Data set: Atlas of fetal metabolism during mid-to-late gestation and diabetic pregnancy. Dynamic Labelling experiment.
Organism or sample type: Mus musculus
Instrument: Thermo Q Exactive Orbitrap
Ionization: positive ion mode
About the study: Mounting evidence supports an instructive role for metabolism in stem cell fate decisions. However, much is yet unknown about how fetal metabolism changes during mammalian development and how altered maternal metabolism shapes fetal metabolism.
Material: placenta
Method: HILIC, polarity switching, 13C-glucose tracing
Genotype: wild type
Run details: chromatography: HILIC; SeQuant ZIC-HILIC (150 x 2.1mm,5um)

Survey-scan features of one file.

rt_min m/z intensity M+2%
7.36 209.9562 1.5e5 13
7.36 106.0501 1.2e5 -
7.36 249.0534 1.1e5 -
7.36 135.0479 1.1e5 -
7.36 144.0652 9.1e4 -
7.36 291.9739 8.4e4 -
7.41 222.0287 2.1e6 7
7.41 216.0626 4.3e5 -
7.41 254.0183 2.2e5 -
7.46 146.0921 2.0e6 1
7.46 184.0798 9.5e4 -
7.51 160.1078 5.1e5 -
7.51 275.0518 3.9e5 -
7.51 184.0816 1.6e5 -
7.51 184.0663 1.5e5 -
7.51 162.9555 9.5e4 -
7.51 313.0075 8.6e4 -
7.51 113.0000 8.0e4 -
7.57 184.0730 2.8e7 1
7.57 162.1122 4.9e5 -
7.57 192.0319 3.4e5 9
7.57 206.0549 3.1e5 -
7.57 113.1157 2.2e5 -
7.57 146.0268 1.7e5 28
7.57 243.9801 1.2e5 -
7.57 124.9998 1.2e5 -
7.57 259.9844 1.1e5 -
7.57 185.0704 1.0e5 -
7.57 195.0422 8.3e4 -
7.62 104.0708 9.7e5 1
7.62 87.0444 4.0e5 -
7.62 134.0446 3.8e5 -
7.62 86.0605 3.1e5 -
7.62 336.1390 1.0e5 -
7.73 176.1028 7.4e5 4
7.73 159.0762 6.9e5 6
7.73 114.0914 1.4e5 -
7.73 214.0583 1.4e5 -
7.73 98.9845 1.3e5 -
7.73 88.0761 1.0e5 -
7.78 168.0435 3.4e5 -
7.78 144.9272 1.5e5 -
7.84 152.0486 7.1e5 5
7.84 489.1130 7.0e5 4
7.95 118.0612 6.7e6 -
7.95 101.0348 1.9e5 -
7.95 329.1479 9.8e4 -
7.95 325.0421 8.7e4 -
8.00 212.0430 1.3e6 1
8.06 204.0864 3.6e5 5
8.06 608.0871 3.3e5 15
8.06 138.0548 1.3e5 8
8.12 250.0503 2.9e6 9
8.12 114.0663 1.3e5 -
8.12 209.0684 1.2e5 -
8.12 102.0552 8.3e4 -
8.12 615.1527 8.0e4 -
8.18 381.0781 2.1e5 5
8.18 201.9639 1.1e5 -
8.18 88.0761 1.1e5 -
8.18 360.1489 8.1e4 -
8.23 399.1434 1.7e6 4
8.23 179.9820 2.7e5 -
8.23 250.0927 1.4e5 -
8.28 142.0262 3.6e6 1
8.28 428.0355 8.9e5 5
8.28 164.0080 6.1e5 -
8.28 283.0447 3.3e5 -
8.28 120.9661 2.1e5 -
8.28 305.0265 1.8e5 -
8.28 450.0172 8.7e4 -
8.34 185.9900 1.4e5 -
8.45 276.1547 4.7e5 -
8.45 137.0456 8.7e4 -
8.56 142.9479 1.6e5 -
8.68 357.1215 1.5e5 -
8.68 324.0580 1.3e5 -
8.73 484.1151 4.0e5 7
8.73 171.1125 4.0e5 -
8.73 232.1399 9.9e4 -
8.73 100.1123 8.8e4 -
8.79 234.0764 1.4e6 4
8.79 203.0523 8.1e5 -
8.79 506.0970 1.1e5 -
8.84 243.0258 1.6e5 5
8.84 193.0944 1.1e5 -
8.90 527.1566 1.6e5 5
8.90 522.2012 1.1e5 5
8.90 325.1118 8.4e4 -
9.01 427.0939 5.0e5 7
9.01 405.0082 4.3e5 4
9.07 250.0503 6.4e5 8
9.07 449.0757 1.3e5 -
9.12 164.9297 1.1e5 -
9.19 364.0639 2.1e5 -
9.19 261.0362 1.4e5 -
9.24 283.0180 1.2e5 11
9.24 98.9844 8.4e4 -
9.24 127.0389 8.0e4 -
9.36 508.0015 9.2e5 6
9.36 171.1125 4.0e5 -
9.36 529.9834 1.7e5 -
9.36 79.0217 1.5e5 -
9.36 277.1021 8.3e4 20
9.42 113.1155 1.8e5 -
9.53 709.9324 1.4e5 -
9.53 710.0758 1.4e5 -
9.53 709.7893 1.1e5 -
9.53 710.2186 1.1e5 -
9.53 689.2088 1.0e5 10
9.59 128.9534 2.1e5 -
9.65 123.0553 8.7e4 -
9.76 186.9999 1.0e5 6
9.82 113.1155 1.8e5 -
9.82 88.0761 1.3e5 -
9.82 205.1545 8.9e4 -
9.87 212.0946 1.4e7 5
9.87 613.1578 5.2e6 10
9.87 307.0825 2.1e6 -
9.87 635.1395 7.1e5 9
9.87 171.1125 7.1e5 -
9.87 242.6414 6.1e5 -
9.87 184.0730 3.1e5 -
9.87 308.0807 1.1e5 -
9.87 711.1246 8.3e4 -
9.87 276.1950 8.3e4 -
9.87 733.1065 8.1e4 -
9.92 175.1438 3.7e5 -
9.92 79.0217 1.6e5 -
9.98 164.9202 1.6e5 -
9.98 142.9383 1.4e5 -
10.20 164.9297 9.2e4 -
10.26 79.0217 1.5e5 -
10.38 444.0302 2.3e5 5
10.38 606.0826 1.1e5 21
10.49 484.9743 1.0e5 6
10.72 215.0156 6.3e5 -
10.72 171.1125 3.6e5 -
10.72 216.0191 2.1e5 -
10.72 236.9975 2.1e5 -
10.72 217.0224 1.9e5 -
10.77 126.1025 1.3e5 -
10.89 118.0863 1.1e6 -
10.89 322.9917 1.5e5 15
11.06 203.1500 1.1e6 -
11.29 191.1386 1.4e5 -
11.40 116.0706 1.9e5 3
11.40 133.0970 1.4e5 3
11.52 298.1864 1.3e5 -
11.74 189.1594 2.4e6 -
11.74 128.9534 3.9e5 -
11.80 114.0914 1.9e5 -
11.80 113.1155 1.2e5 -
11.80 131.1177 9.8e4 16
11.91 79.0217 1.6e5 -
12.19 325.1595 1.0e5 -
12.24 189.1342 1.6e5 -
12.30 161.1281 8.4e5 -
12.30 130.0861 1.2e5 -
12.64 79.0217 1.6e5 -
12.70 112.0871 8.3e4 -
12.75 322.0758 2.6e5 13
12.75 344.0577 1.8e5 13
12.80 84.0812 1.8e5 -
12.86 148.1158 5.2e5 -
12.86 112.0871 9.8e4 -
12.97 147.1125 7.9e6 -
12.97 130.0861 4.4e6 -
12.97 169.0944 1.1e6 1
12.97 191.0763 6.8e5 -
12.97 84.0812 5.0e5 -
12.97 358.1995 4.3e5 4
12.97 171.1125 3.0e5 -
12.97 129.1022 2.1e5 -
12.97 359.1630 1.8e5 -
12.97 527.2502 1.2e5 -
12.97 231.0685 1.2e5 -
13.24 79.0218 1.5e5 -
13.30 112.1122 1.3e6 -
13.35 79.0216 1.6e5 -
13.51 104.1071 5.8e5 -
13.57 175.1185 9.6e6 1
13.57 114.0913 1.4e5 -
13.57 176.1160 1.4e5 -
13.57 158.0921 1.2e5 -
13.57 197.1004 1.1e5 -
13.57 116.0706 1.0e5 -
13.57 113.1154 1.0e5 -
13.73 113.1155 9.9e4 -
13.90 104.1071 1.4e7 -
13.90 105.1104 7.3e5 -
13.95 128.9534 3.6e5 -
13.95 104.1034 9.0e4 -
14.45 246.1805 5.9e5 1
14.51 189.1342 3.0e6 -
14.51 171.1125 3.0e5 -
14.56 114.0914 1.4e5 -
14.56 251.1593 1.0e5 17
14.73 113.1155 8.4e4 -
15.40 160.0754 8.5e4 -
